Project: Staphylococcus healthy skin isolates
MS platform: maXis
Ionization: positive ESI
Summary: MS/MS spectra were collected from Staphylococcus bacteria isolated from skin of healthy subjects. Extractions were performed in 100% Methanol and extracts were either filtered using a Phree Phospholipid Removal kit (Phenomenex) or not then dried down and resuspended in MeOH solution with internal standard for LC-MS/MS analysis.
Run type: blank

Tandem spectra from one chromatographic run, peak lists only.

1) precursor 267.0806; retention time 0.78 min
- TALL (>25%): 267.077
- MEDIUM (5-25%): 90.062	136.076	160.927	166.042	175.114	183.147	226.116
- SHORT (<5%): 223.131

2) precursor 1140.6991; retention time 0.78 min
- TALL (>25%): 219.130	922.008
- MEDIUM (5-25%): 201.123	220.138	221.089	291.125	543.332	583.301	829.985	903.187

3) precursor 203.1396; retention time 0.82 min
- TALL (>25%): 86.095	132.103	162.957	185.121	203.139
- MEDIUM (5-25%): 157.141	187.006

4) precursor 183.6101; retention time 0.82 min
- TALL (>25%): 86.100	93.047	110.077	116.034	116.076	116.962	156.081	159.971	166.061	167.066

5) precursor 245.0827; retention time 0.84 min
- TALL (>25%): 203.029
- MEDIUM (5-25%): 86.101	129.100	132.107	141.106	162.004	203.941	204.042	221.048	221.142

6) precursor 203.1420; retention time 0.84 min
- TALL (>25%): 121.106	132.090	132.105	179.969	203.139
- MEDIUM (5-25%): 115.010	156.096

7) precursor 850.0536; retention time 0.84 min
- TALL (>25%): 808.002	850.050
- MEDIUM (5-25%): 225.944	231.179	248.925	319.933	543.959	563.959	675.979	809.015

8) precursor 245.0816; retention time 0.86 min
- TALL (>25%): 128.107	154.074	158.079	203.032
- MEDIUM (5-25%): 171.113	172.118	202.986	204.044	212.075	227.235

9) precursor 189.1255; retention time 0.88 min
- TALL (>25%): 132.103	189.122
- MEDIUM (5-25%): 111.077	131.973	171.086	171.104	182.950

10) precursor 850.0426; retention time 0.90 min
- TALL (>25%): 807.988
- MEDIUM (5-25%): 216.961	229.152	319.937	543.960	563.979	583.963	676.033	695.971	809.009

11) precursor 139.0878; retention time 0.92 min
- TALL (>25%): 139.084
- MEDIUM (5-25%): 92.058	121.073

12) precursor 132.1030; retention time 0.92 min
- TALL (>25%): 86.100	132.102

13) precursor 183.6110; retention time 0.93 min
- TALL (>25%): 86.100	87.094	144.960	159.943	159.971	162.005	177.849
- MEDIUM (5-25%): 112.098	141.957	142.038

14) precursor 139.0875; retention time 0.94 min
- TALL (>25%): 121.075	139.084
- MEDIUM (5-25%): 98.985	99.139

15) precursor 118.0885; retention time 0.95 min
- TALL (>25%): 118.087
- MEDIUM (5-25%): 117.046	118.054

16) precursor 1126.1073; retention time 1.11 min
- TALL (>25%): 188.070	205.098
- MEDIUM (5-25%): 189.071	203.046	206.101	207.106	922.004
- SHORT (<5%): 205.135	604.660	923.018

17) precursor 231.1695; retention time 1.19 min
- TALL (>25%): 86.098	119.082	152.898	165.078	169.105	180.022	184.147

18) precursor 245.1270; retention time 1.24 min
- TALL (>25%): 203.030	245.127
- MEDIUM (5-25%): 166.087	211.107	217.130	229.052
- SHORT (<5%): 227.125

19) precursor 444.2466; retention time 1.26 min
- TALL (>25%): 230.116	244.128
- MEDIUM (5-25%): 137.081	175.131	185.170	242.109	244.086	245.129	322.141	338.021

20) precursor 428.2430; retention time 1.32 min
- TALL (>25%): 147.077	244.129
- MEDIUM (5-25%): 110.101	185.130	199.137	238.196	245.131	328.858	375.230	419.070

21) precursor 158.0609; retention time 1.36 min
- TALL (>25%): 158.058
- MEDIUM (5-25%): 112.011	118.069	125.003	125.012	146.946	146.958

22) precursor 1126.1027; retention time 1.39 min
- TALL (>25%): 188.070	205.099	921.992	922.033
- MEDIUM (5-25%): 204.058	205.071	206.091	359.954	732.715	922.668

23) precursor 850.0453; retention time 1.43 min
- TALL (>25%): 807.998
- MEDIUM (5-25%): 319.921	543.967	675.978	808.991	850.045
- SHORT (<5%): 245.940	380.994	431.883	675.929

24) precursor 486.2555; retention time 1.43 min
- TALL (>25%): 245.114
- MEDIUM (5-25%): 130.048	147.078	245.071	246.125	260.182	399.267	444.135	457.216	486.255

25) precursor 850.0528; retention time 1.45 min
- TALL (>25%): 808.000	850.048
- MEDIUM (5-25%): 319.904	431.904	471.945	543.968	627.982	675.977	807.880	809.010

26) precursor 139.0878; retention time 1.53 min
- TALL (>25%): 139.089
- MEDIUM (5-25%): 97.964	120.039	121.071
- SHORT (<5%): 129.944

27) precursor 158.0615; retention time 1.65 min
- TALL (>25%): 158.058
- MEDIUM (5-25%): 101.069	130.035	130.058	139.107

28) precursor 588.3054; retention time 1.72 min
- TALL (>25%): 185.055	187.091	187.109	198.088	257.118	285.117	303.129	402.194	403.180	588.298

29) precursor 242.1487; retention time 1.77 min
- TALL (>25%): 225.128	226.137	242.150
- MEDIUM (5-25%): 86.098	130.087	153.049	156.079	159.070	197.125	205.192

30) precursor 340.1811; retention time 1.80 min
- TALL (>25%): 147.077	244.131	266.121
- MEDIUM (5-25%): 110.068	187.099	197.052	235.081	245.114	260.124	294.120

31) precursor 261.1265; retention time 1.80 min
- TALL (>25%): 164.077	203.002	261.125
- MEDIUM (5-25%): 123.084	136.073	147.046	157.140	185.116	203.040	217.137

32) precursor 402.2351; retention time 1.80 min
- TALL (>25%): 127.090	133.057	148.057	175.110	185.033	187.113	233.141	270.169	333.121	352.143

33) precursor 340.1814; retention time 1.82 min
- TALL (>25%): 244.129	323.142
- MEDIUM (5-25%): 130.051	147.074	155.095	211.143	227.109	248.120	249.122	266.099

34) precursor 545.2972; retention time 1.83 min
- TALL (>25%): 215.144	230.116	316.182	331.160	332.143	545.294
- MEDIUM (5-25%): 217.141	231.125	245.109	317.173

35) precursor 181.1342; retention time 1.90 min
- TALL (>25%): 153.146	181.133

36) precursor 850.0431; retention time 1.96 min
- TALL (>25%): 807.996	850.045
- MEDIUM (5-25%): 236.967	299.927	563.960	675.979	676.972	807.892	808.979
- SHORT (<5%): 179.041

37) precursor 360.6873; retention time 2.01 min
- TALL (>25%): 101.104	110.072	116.071	129.104	130.087	176.116	178.122	235.110	267.161	351.260

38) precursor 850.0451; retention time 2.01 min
- TALL (>25%): 808.006	850.047
- MEDIUM (5-25%): 248.895	299.922	431.948	543.952	655.980	675.990	807.890	809.002

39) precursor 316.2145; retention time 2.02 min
- TALL (>25%): 129.101	136.080	147.080	148.066	216.123	244.131	254.113	256.123	292.170	316.214

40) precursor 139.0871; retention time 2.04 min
- TALL (>25%): 121.072	139.086

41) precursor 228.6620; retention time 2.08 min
- TALL (>25%): 181.098
- MEDIUM (5-25%): 116.077	129.097	182.104	183.148	195.137	218.106	227.025

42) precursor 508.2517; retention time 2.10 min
- TALL (>25%): 508.252
- MEDIUM (5-25%): 110.061	110.073	194.125	227.116	254.147	391.211	419.207	474.188	488.214

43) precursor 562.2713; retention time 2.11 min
- TALL (>25%): 148.058	167.117	233.078	277.134	348.128	426.192	432.170	437.210	546.259	559.289

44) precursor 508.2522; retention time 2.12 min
- TALL (>25%): 508.256
- MEDIUM (5-25%): 110.072	209.103	227.113	237.105	275.069	391.218	419.205
- SHORT (<5%): 357.190	392.231

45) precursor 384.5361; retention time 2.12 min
- TALL (>25%): 167.083	183.147	185.087	195.071	217.118	244.164	266.123	267.124	296.161	314.173

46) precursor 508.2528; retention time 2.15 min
- TALL (>25%): 508.250
- MEDIUM (5-25%): 86.101	110.071	226.126	227.094	227.115	391.156	419.199
- SHORT (<5%): 170.137	209.099

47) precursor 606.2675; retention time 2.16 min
- TALL (>25%): 173.131	203.102	244.132	245.071	245.132	376.174	444.241	603.296	606.262
- MEDIUM (5-25%): 228.094

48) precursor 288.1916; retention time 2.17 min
- TALL (>25%): 86.100	171.114	175.110
- MEDIUM (5-25%): 116.071	118.089	120.072	157.096	172.105	172.119	270.174

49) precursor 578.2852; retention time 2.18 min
- TALL (>25%): 120.047	217.119	314.175	350.137	376.186	575.292	578.281
- MEDIUM (5-25%): 185.092	331.155	363.171

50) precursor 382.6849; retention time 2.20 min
- TALL (>25%): 185.088	195.073	197.135	217.128	244.169	245.127	259.076	261.046	277.085	364.174

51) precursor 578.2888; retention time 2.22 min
- TALL (>25%): 185.093	217.121	578.282
- MEDIUM (5-25%): 216.148	229.159	235.114	245.127	314.113	332.139	350.137

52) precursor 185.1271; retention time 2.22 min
- TALL (>25%): 185.129
- MEDIUM (5-25%): 163.104	168.098

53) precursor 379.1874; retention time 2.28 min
- TALL (>25%): 102.058	120.063	157.096	185.092	193.111	201.118	227.100	234.107	282.148	291.194

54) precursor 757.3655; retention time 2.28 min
- TALL (>25%): 227.109	757.364
- MEDIUM (5-25%): 116.058	157.092	185.094	235.044	284.125	375.147	383.188	714.011

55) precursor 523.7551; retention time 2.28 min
- TALL (>25%): 217.119
- MEDIUM (5-25%): 84.083	107.055	195.075	218.124	244.085	244.129	245.116	283.137	284.147

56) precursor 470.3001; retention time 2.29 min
- TALL (>25%): 183.149	470.293
- MEDIUM (5-25%): 118.087	133.051	133.065	169.132	274.182	302.173	357.216	367.196

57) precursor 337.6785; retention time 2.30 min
- TALL (>25%): 143.118	171.114	244.129
- MEDIUM (5-25%): 147.078	172.115	227.100	233.124	244.164	245.132	261.123

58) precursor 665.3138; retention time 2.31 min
- TALL (>25%): 203.103	300.156	665.310
- MEDIUM (5-25%): 204.129	229.116	253.137	346.138	366.182	463.215	623.030

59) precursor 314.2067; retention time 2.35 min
- TALL (>25%): 104.059	169.142	181.136	195.085	197.128	201.121	229.156	255.097	272.137	293.169

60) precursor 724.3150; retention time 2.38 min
- TALL (>25%): 217.088	428.212	437.209	724.319
- MEDIUM (5-25%): 207.110	332.122	426.210	455.220	472.193	573.249
